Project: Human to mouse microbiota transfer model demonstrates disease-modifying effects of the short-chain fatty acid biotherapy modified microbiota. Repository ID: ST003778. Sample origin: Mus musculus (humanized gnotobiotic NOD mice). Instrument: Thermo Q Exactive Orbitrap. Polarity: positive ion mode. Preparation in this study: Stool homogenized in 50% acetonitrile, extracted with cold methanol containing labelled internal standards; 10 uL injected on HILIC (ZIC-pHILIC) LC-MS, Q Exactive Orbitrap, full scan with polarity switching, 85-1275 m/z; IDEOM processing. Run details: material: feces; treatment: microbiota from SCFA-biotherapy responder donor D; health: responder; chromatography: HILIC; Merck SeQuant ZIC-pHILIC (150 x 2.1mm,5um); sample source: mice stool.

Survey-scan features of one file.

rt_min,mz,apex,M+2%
16.04,276.1671,1.7e6,-
16.05,230.1869,5.1e6,-
16.05,425.2139,1.1e6,-
16.07,233.1502,4.1e6,-
16.09,310.1768,3.3e6,-
16.09,271.1286,1.4e6,-
16.10,319.1620,3.4e6,-
16.10,343.1735,1.3e6,-
16.10,228.0622,1.3e6,-
16.12,375.1762,3.3e6,-
16.12,257.1503,3.3e6,-
16.12,427.2451,2.0e6,-
16.12,248.1609,1.2e6,-
16.13,351.1765,1.7e6,-
16.13,307.0964,1.6e6,-
16.13,289.1149,1.1e6,-
16.16,94.9298,2.8e6,-
16.18,382.0834,1.3e6,-
16.19,407.2296,4.3e6,-
16.19,329.1721,3.9e6,-
16.19,291.1547,2.1e6,-
16.22,204.0985,4.9e6,-
16.22,361.1567,1.3e6,-
16.25,261.1449,1.9e6,-
16.25,98.0602,1.5e6,-
16.27,334.1613,2.9e6,-
16.27,304.1877,2.4e6,-
16.27,220.0823,1.1e6,-
16.32,325.1609,2.4e6,-
16.32,391.1829,1.2e6,-
16.33,271.1409,3.2e6,-
16.35,172.0722,1.3e6,-
16.35,363.1172,1.1e6,-
16.36,285.1568,1.3e6,-
16.38,264.0719,3.8e6,-
16.39,302.0277,1.8e6,-
16.39,267.1345,1.2e6,-
16.41,421.2450,1.3e6,-
16.42,300.0958,1.2e6,-
16.44,384.2328,5.5e6,-
16.46,326.0497,2.5e6,-
16.46,219.0981,1.1e6,-
16.47,278.0876,1.8e6,-
16.49,168.0296,5.5e6,-
16.49,262.1401,4.1e6,-
16.49,277.1512,1.1e6,-
16.50,404.2148,2.0e6,-
16.50,261.0488,1.2e6,-
16.52,329.0983,3.4e6,-
16.53,301.1167,2.0e6,-
16.53,531.2688,1.5e6,-
16.55,148.0972,4.9e6,-
16.55,246.1274,1.9e6,-
16.55,178.8739,1.9e6,-
16.56,276.1549,2.4e6,-
16.56,377.1559,1.3e6,-
16.58,230.6117,1.2e6,-
16.59,292.1028,1.8e6,-
16.59,305.1465,1.6e6,22
16.59,335.1007,1.4e6,-
16.61,253.1187,1.3e6,-
16.61,96.9279,1.1e6,-
16.62,376.1839,1.2e6,-
16.62,246.1091,1.2e6,-
16.64,367.2059,1.3e6,-
16.67,393.2138,4.0e6,-
16.70,160.9018,3.5e6,-
16.70,372.1152,1.4e6,-
16.72,132.1022,3.0e6,-
16.72,491.3003,2.1e6,-
16.75,287.1010,2.5e6,-
16.75,633.2736,1.2e6,-
16.78,717.4681,1.3e6,-
16.79,543.1336,3.1e6,-
16.79,310.1764,1.7e6,-
16.82,403.2556,1.6e6,-
16.84,359.1679,5.5e6,-
16.85,257.0903,5.6e6,8
16.85,522.2038,4.6e6,-
16.85,250.0515,4.4e6,-
16.85,205.1190,1.8e6,-
16.88,285.0965,2.7e6,-
16.88,347.2293,2.3e6,-
16.88,272.6587,1.2e6,-
16.90,258.1450,1.3e6,-
16.90,523.2071,1.2e6,-
16.91,191.1395,1.5e6,-
16.93,232.1410,4.3e6,-
16.93,437.2405,2.1e6,-
16.96,277.1039,1.9e6,-
16.97,302.1714,2.5e6,-
16.97,198.1607,2.1e6,-
16.97,420.1973,1.1e6,-
16.99,386.1782,1.3e6,-
17.01,584.1595,2.2e6,-
17.01,190.1191,1.6e6,-
17.02,204.1348,1.8e6,-
17.02,309.0867,1.6e6,-
17.02,289.0672,1.4e6,-
17.02,287.1431,1.3e6,-
17.04,449.2402,2.7e6,-
17.04,227.1145,2.0e6,-
17.04,233.1507,1.7e6,-
17.04,218.1253,1.4e6,-
17.04,279.6872,1.1e6,-
17.05,399.2245,5.6e6,-
17.05,279.1557,2.1e6,-
17.07,265.1301,5.3e6,5
17.07,257.1504,1.5e6,-
17.08,654.2459,1.2e6,-
17.10,362.1685,1.3e6,-
17.11,516.2048,1.3e6,-
17.11,369.1782,1.1e6,-
17.14,347.1676,1.9e6,-
17.16,816.2991,1.6e6,-
17.16,685.2591,1.2e6,-
17.16,337.1730,1.2e6,-
17.17,293.1714,3.2e6,-
17.17,452.2252,2.3e6,-
17.17,705.1853,1.6e6,17
17.17,263.0877,1.6e6,-
17.19,374.1196,2.1e6,-
17.22,391.1831,2.1e6,-
17.22,335.1565,1.6e6,-
17.22,402.1625,1.5e6,-
17.22,209.1396,1.1e6,-
17.23,391.1474,1.3e6,-
17.25,146.1542,2.5e6,-
17.25,281.1863,1.8e6,-
17.27,684.2560,3.6e6,-
17.28,222.1088,2.3e6,-
17.31,387.1622,1.8e6,-
17.31,279.0269,1.6e6,-
17.33,344.1567,2.8e6,-
17.33,453.2069,1.2e6,-
17.34,278.0877,1.2e6,-
17.36,978.3513,1.7e6,-
17.37,258.0976,2.6e6,-
17.37,228.0507,1.5e6,-
17.39,277.1757,1.9e6,-
17.39,481.2147,1.8e6,-
17.39,176.1033,1.6e6,-
17.40,846.3087,2.7e6,-
17.40,347.1226,2.3e6,-
17.40,463.2034,1.5e6,-
17.42,198.1131,1.3e6,-
17.42,425.2138,1.1e6,-
17.45,400.2080,3.5e6,-
17.45,386.1930,1.5e6,-
17.45,726.2668,1.4e6,-
17.47,422.1708,5.1e6,-
17.48,255.1707,4.6e6,-
17.48,357.1657,4.3e6,-
17.48,330.0936,4.2e6,-
17.48,383.1236,2.9e6,-
17.48,299.1721,2.9e6,-
17.51,178.1078,1.1e6,-
17.53,1008.3621,2.0e6,20
17.53,360.1498,1.2e6,-
17.54,216.6491,2.7e6,-
17.54,660.2463,2.2e6,-
17.56,268.1746,5.2e6,-
17.56,310.1693,2.6e6,-
17.56,346.1765,1.9e6,-
17.59,277.1038,1.6e6,-
17.60,263.1606,5.2e6,-
17.60,349.1359,5.0e6,-
17.60,181.1340,1.5e6,-
17.62,291.1553,4.4e6,-
17.62,404.2147,2.9e6,-
17.62,160.0972,2.4e6,-
17.62,200.0559,1.3e6,-
17.62,199.1141,1.2e6,-
17.63,660.7480,1.7e6,-
17.66,97.9914,2.4e6,-
17.66,227.1008,1.9e6,-
17.68,243.0746,2.2e6,-
17.68,390.1996,1.8e6,-
17.68,430.2193,1.2e6,-
17.70,235.1293,3.7e6,-
17.70,267.1582,1.7e6,-
17.71,741.2723,3.6e6,-
17.71,675.2508,1.9e6,-
17.76,335.1570,2.2e6,-
17.77,130.0865,1.2e6,-
17.77,676.5272,1.1e6,-
17.79,359.1676,3.6e6,-
17.79,756.2763,1.5e6,-
17.80,228.6142,1.6e6,-
17.82,138.1029,3.6e6,-
17.82,744.1796,1.9e6,-
17.82,243.0271,1.4e6,-
17.82,262.1404,1.2e6,-
17.83,320.1458,1.2e6,-
17.83,676.6213,1.1e6,-
17.85,260.0534,5.4e6,-
17.85,307.1615,3.9e6,-
17.85,391.1827,2.6e6,-
17.85,826.7529,1.5e6,-
17.85,379.1830,1.2e6,-
